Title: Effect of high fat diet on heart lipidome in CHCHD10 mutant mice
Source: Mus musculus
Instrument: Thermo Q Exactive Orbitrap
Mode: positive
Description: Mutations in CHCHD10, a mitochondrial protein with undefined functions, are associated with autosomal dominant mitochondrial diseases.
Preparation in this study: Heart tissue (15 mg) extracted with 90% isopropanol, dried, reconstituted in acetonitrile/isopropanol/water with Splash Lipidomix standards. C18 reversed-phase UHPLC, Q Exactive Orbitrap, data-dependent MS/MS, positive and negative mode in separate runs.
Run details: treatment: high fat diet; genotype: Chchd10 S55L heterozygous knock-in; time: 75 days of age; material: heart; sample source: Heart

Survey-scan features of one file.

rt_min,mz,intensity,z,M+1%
23.76,780.707,3.9e6,1,58
23.76,426.466,1.3e6,1,31
23.76,963.818,5.7e5,-,-
23.76,913.804,5.2e5,-,-
23.76,1012.865,4.8e5,1,86
23.76,850.822,3.2e5,-,-
23.76,736.061,3.0e5,-,-
23.78,806.722,4.7e6,1,59
23.78,990.847,1.1e6,1,78
23.78,1038.877,6.7e5,1,59
23.78,529.440,3.0e5,-,-
23.80,858.754,4.7e6,1,53
23.80,884.770,4.1e6,1,64
23.80,832.738,3.9e6,1,62
23.80,706.648,9.0e5,1,63
23.80,969.727,6.5e5,1,70
23.80,955.761,5.9e5,-,-
23.80,1034.901,4.3e5,-,-
23.80,824.768,2.7e5,-,-
23.82,964.832,1.6e6,1,90
23.82,943.714,1.4e6,1,64
23.82,1024.829,1.2e6,1,91
23.82,922.880,7.7e5,-,-
23.82,977.758,6.5e5,1,48
23.82,979.850,5.6e5,-,-
23.82,894.810,5.4e5,-,-
23.82,961.803,4.3e5,-,-
23.82,550.629,3.6e5,-,-
23.82,916.977,2.9e5,-,-
23.84,927.740,5.0e6,1,72
23.84,908.769,1.8e6,1,63
23.84,922.688,1.0e6,-,-
23.84,865.806,3.9e5,-,-
23.86,934.785,1.5e6,-,-
23.86,920.824,1.2e6,1,60
23.86,946.839,1.0e6,1,47
23.86,832.812,6.7e5,-,-
23.86,521.456,3.8e5,-,-
23.88,858.825,8.5e5,-,-
23.88,797.732,7.5e5,-,-
23.90,825.692,1.2e6,-,-
23.90,867.681,1.0e6,-,-
23.90,859.829,8.5e5,-,-
23.90,549.488,8.1e5,-,-
23.90,960.799,6.7e5,-,-
23.90,885.846,3.4e5,-,-
23.92,940.833,5.8e6,-,-
23.92,954.846,4.9e6,1,56
23.92,930.847,4.2e6,1,56
23.92,919.714,3.6e6,1,80
23.92,914.816,3.3e6,1,82
23.92,851.709,3.0e6,1,59
23.92,916.831,3.0e6,1,72
23.92,904.828,2.1e6,1,60
23.92,890.816,1.7e6,1,45
23.92,573.487,1.1e6,-,-
23.92,889.806,1.1e6,-,-
23.92,547.472,1.1e6,-,-
23.92,893.583,9.8e5,-,-
23.92,1037.869,8.8e5,-,-
23.92,1069.845,7.9e5,-,-
23.94,768.665,4.6e6,1,63
23.94,881.760,3.7e6,1,55
23.94,575.503,3.2e6,1,43
23.94,928.832,2.9e6,1,63
23.94,878.815,8.8e5,-,-
23.96,898.711,4.0e6,-,-
23.96,910.785,2.4e6,1,52
23.96,1019.882,7.6e5,-,-
23.98,941.834,3.8e6,-,-
23.98,855.742,2.3e6,1,69
23.98,893.699,2.2e6,1,50
23.98,1032.893,1.4e6,1,97
24.00,1006.879,2.9e6,1,84
24.00,953.755,2.9e6,1,59
24.00,902.729,1.2e6,-,-
24.00,410.386,5.6e5,-,-
24.00,578.622,5.6e5,-,-
24.02,992.863,2.1e6,1,70
24.02,1018.878,1.1e6,-,-
24.02,979.772,8.2e5,1,93
24.02,864.694,6.3e5,-,-
24.04,782.722,5.3e6,1,61
24.04,409.382,7.6e5,-,-
24.04,917.699,4.0e5,-,-
24.06,981.867,1.3e6,-,-
24.06,962.815,1.1e6,1,68
24.06,815.783,9.6e5,1,60
24.06,891.741,7.5e5,1,62
24.06,991.845,6.4e5,-,-
24.06,852.799,4.7e5,-,-
24.06,813.690,3.0e5,-,-
24.08,809.741,3.8e6,-,-
24.08,1034.908,2.4e6,1,71
24.08,971.743,1.2e6,1,71
24.08,1092.894,6.0e5,-,-
24.08,661.951,3.7e5,-,-
24.08,866.816,3.5e5,-,-
24.08,784.585,3.3e5,-,-
24.10,955.770,5.4e6,1,53
24.10,1008.893,5.2e6,1,62
24.10,994.878,3.2e6,1,77
24.10,904.775,2.8e6,-,-
24.10,966.847,2.6e6,1,64
24.10,945.729,2.2e6,1,75
24.10,1026.847,1.5e6,1,54
24.10,1020.894,1.4e6,1,90
24.10,708.664,7.1e5,-,-
24.10,837.767,4.8e5,-,-
24.10,769.556,4.5e5,-,-
24.12,936.800,2.2e6,1,74
24.12,908.774,8.8e5,-,-
24.12,981.785,7.8e5,-,-
24.14,860.843,1.1e6,-,-
24.14,850.731,9.8e5,-,-
24.18,523.472,4.3e6,1,30
24.18,885.860,3.8e6,1,72
24.18,939.817,2.4e6,-,-
24.18,871.845,2.3e6,1,64
24.18,933.809,1.9e6,-,-
24.18,856.811,1.9e6,1,82
24.18,907.849,1.6e6,-,-
24.18,901.684,1.4e6,-,-
24.18,569.541,4.9e5,-,-
24.20,942.849,6.0e6,1,86
24.20,901.895,5.4e6,-,-
24.20,883.772,3.8e6,1,62
24.20,857.760,3.8e6,-,-
24.20,737.057,6.1e5,-,-
24.22,577.519,5.9e6,1,43
24.22,901.729,3.4e6,-,-
24.22,768.552,3.2e6,-,-
24.22,996.892,3.2e6,-,-
24.22,892.829,2.5e6,-,-
24.22,549.487,2.3e6,-,-
24.22,901.923,2.0e6,-,-
24.22,792.552,1.3e6,-,-
24.22,897.723,7.1e5,-,-
24.24,1002.846,5.4e6,1,75
24.24,853.725,3.8e6,1,71
24.24,932.806,3.0e6,-,-
24.24,854.761,6.3e5,-,-
24.26,551.503,2.0e6,-,-
24.26,858.763,1.9e6,1,57
24.28,921.728,4.6e6,1,71
24.28,1010.909,3.6e6,1,82
24.28,895.716,2.9e6,1,82
24.28,938.814,2.6e6,-,-
24.30,997.897,2.5e6,-,-
24.30,969.864,1.2e6,-,-
24.30,981.787,1.1e6,-,-
24.32,916.828,5.9e6,-,-
24.32,1028.861,1.6e6,1,52
24.32,958.827,1.3e6,1,79
24.32,606.654,1.2e6,-,-
24.32,1020.893,1.0e6,-,-
24.32,662.947,9.5e5,-,-
24.32,869.700,7.5e5,-,-
24.34,796.632,7.7e5,-,-
24.34,811.603,7.3e5,-,-
24.36,956.774,1.3e6,-,-
24.36,990.734,7.6e5,-,-
24.36,991.851,4.1e5,-,-
24.36,661.950,3.9e5,-,-
24.36,964.719,3.5e5,-,-
24.38,957.786,5.3e6,1,56
24.38,882.790,3.0e6,-,-
24.38,856.774,2.6e6,1,55
24.38,1036.924,2.3e6,1,61
24.38,913.761,8.8e5,-,-
24.38,867.741,8.1e5,-,-
24.38,870.753,5.8e5,-,-
24.38,911.743,5.7e5,-,-
24.38,946.784,5.1e5,-,-
24.38,821.740,4.9e5,-,-
24.40,931.771,5.8e6,1,58
24.40,893.755,1.3e6,1,60
24.40,1022.909,1.2e6,1,89
24.40,983.800,1.2e6,-,-
24.40,919.769,8.3e5,-,-
24.40,372.319,8.0e5,-,-
24.40,974.763,7.8e5,-,-
24.40,789.618,5.4e5,-,-
24.40,526.431,5.1e5,-,-
24.40,388.342,4.3e5,-,-
24.40,795.724,3.1e5,-,-
24.42,940.831,3.2e6,-,-
24.42,880.775,2.5e6,-,-
24.42,948.749,9.3e5,-,-
24.42,649.518,7.2e5,-,-
24.42,921.774,5.1e5,-,-
24.44,833.777,1.3e6,-,-
24.46,961.843,8.4e5,-,-
24.48,806.758,1.0e6,-,-
24.48,949.758,9.2e5,-,-
24.50,935.827,5.7e6,-,-
24.50,1012.926,5.0e6,1,74
24.50,898.735,2.5e6,-,-
24.50,966.846,2.2e6,1,75
24.50,867.778,1.5e6,-,-
